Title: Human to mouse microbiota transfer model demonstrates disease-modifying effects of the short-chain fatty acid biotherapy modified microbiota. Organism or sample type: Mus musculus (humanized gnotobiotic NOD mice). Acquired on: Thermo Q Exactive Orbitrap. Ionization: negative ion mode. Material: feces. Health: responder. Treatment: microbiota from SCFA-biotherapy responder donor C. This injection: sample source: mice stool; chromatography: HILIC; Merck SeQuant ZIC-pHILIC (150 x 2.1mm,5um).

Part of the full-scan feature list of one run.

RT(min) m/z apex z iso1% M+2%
11.92 301.002 2.7e5 - - -
11.93 292.105 2.4e6 - - -
11.93 214.072 2.0e6 1 8 -
11.93 137.061 6.2e5 - - -
11.95 290.054 4.9e5 - - -
11.95 311.137 4.9e5 - - -
11.95 221.023 2.4e5 - - -
11.95 127.897 2.3e5 - - -
11.96 273.109 6.3e5 - - -
11.96 234.038 4.5e5 - - -
11.96 505.167 3.9e5 - - -
11.96 515.198 3.0e5 - - -
11.96 399.150 2.9e5 - - -
11.98 94.980 1.8e6 - - -
11.98 251.077 1.5e6 - - -
11.98 238.058 1.2e6 - - -
11.98 215.092 8.2e5 - - -
11.98 250.039 8.2e5 - - -
11.98 581.181 5.9e5 1 33 28
11.98 544.187 2.8e5 - - -
11.98 156.030 2.4e5 - - -
11.98 208.084 2.4e5 - - -
11.99 374.071 4.6e5 - - -
11.99 345.109 3.1e5 - - -
11.99 220.062 2.6e5 - - -
11.99 407.164 2.5e5 - - -
12.01 178.051 8.4e5 - - -
12.01 274.055 7.3e5 - - -
12.01 187.061 4.9e5 - - -
12.01 373.172 4.0e5 - - -
12.02 176.035 8.7e5 - - -
12.02 425.167 2.9e5 - - -
12.02 399.082 2.8e5 - - -
12.04 253.093 1.6e6 - - -
12.04 290.061 4.2e5 - - -
12.04 255.051 3.3e5 - - -
12.04 150.055 3.2e5 - - -
12.04 108.045 3.1e5 - - -
12.05 305.021 2.8e5 - - -
12.05 142.062 2.3e5 - - -
12.07 232.028 5.0e5 - - -
12.07 209.057 2.9e5 - - -
12.08 186.077 8.0e5 - - -
12.08 185.057 5.6e5 - - -
12.08 213.077 3.0e5 - - -
12.10 244.046 2.3e6 1 13 -
12.10 361.126 1.2e6 - - -
12.10 231.087 9.4e5 - - -
12.10 364.124 3.0e5 - - -
12.10 193.017 2.4e5 - - -
12.11 173.082 1.3e6 - - -
12.11 211.028 1.2e6 - - -
12.11 323.084 1.0e6 - - -
12.11 119.035 9.0e5 - - -
12.11 243.124 7.6e5 - - -
12.11 160.040 4.2e5 - - -
12.11 440.140 3.8e5 - - -
12.11 157.025 3.4e5 - - -
12.11 162.077 2.4e5 - - -
12.13 203.067 2.6e6 - - -
12.13 283.987 4.0e5 - - -
12.13 338.096 3.2e5 - - -
12.13 207.040 3.0e5 - - -
12.13 372.150 2.9e5 - - -
12.13 347.096 2.3e5 - - -
12.14 204.030 2.0e6 - - -
12.14 239.103 1.2e6 - - -
12.14 149.024 5.3e5 - - -
12.14 277.116 3.8e5 - - -
12.14 113.036 2.7e5 - - -
12.14 149.070 2.7e5 - - -
12.14 370.134 2.6e5 - - -
12.16 149.057 4.3e5 - - -
12.16 240.099 4.1e5 - - -
12.16 119.048 3.8e5 - - -
12.16 225.049 3.6e5 - - -
12.16 341.099 3.1e5 - - -
12.16 252.050 2.9e5 - - -
12.17 162.031 1.1e6 - - -
12.17 190.054 7.1e5 - - -
12.17 233.028 2.8e5 - - -
12.17 298.105 2.6e5 - - -
12.17 362.129 2.6e5 - - -
12.19 316.115 1.6e6 1 15 -
12.19 372.025 7.9e5 - - -
12.19 299.099 3.3e5 - - -
12.19 208.072 2.7e5 - - -
12.19 237.041 2.6e5 - - -
12.21 258.098 1.1e6 - - -
12.21 203.092 8.6e5 - - -
12.21 128.072 7.5e5 - - -
12.21 269.126 6.6e5 - - -
12.21 157.062 5.3e5 - - -
12.21 289.105 4.0e5 - - -
12.21 218.994 3.6e5 - - -
12.21 393.103 2.9e5 - - -
12.21 204.071 2.7e5 - - -
12.21 306.086 2.6e5 - - -
12.21 473.149 2.4e5 - - -
12.22 171.028 8.2e5 - - -
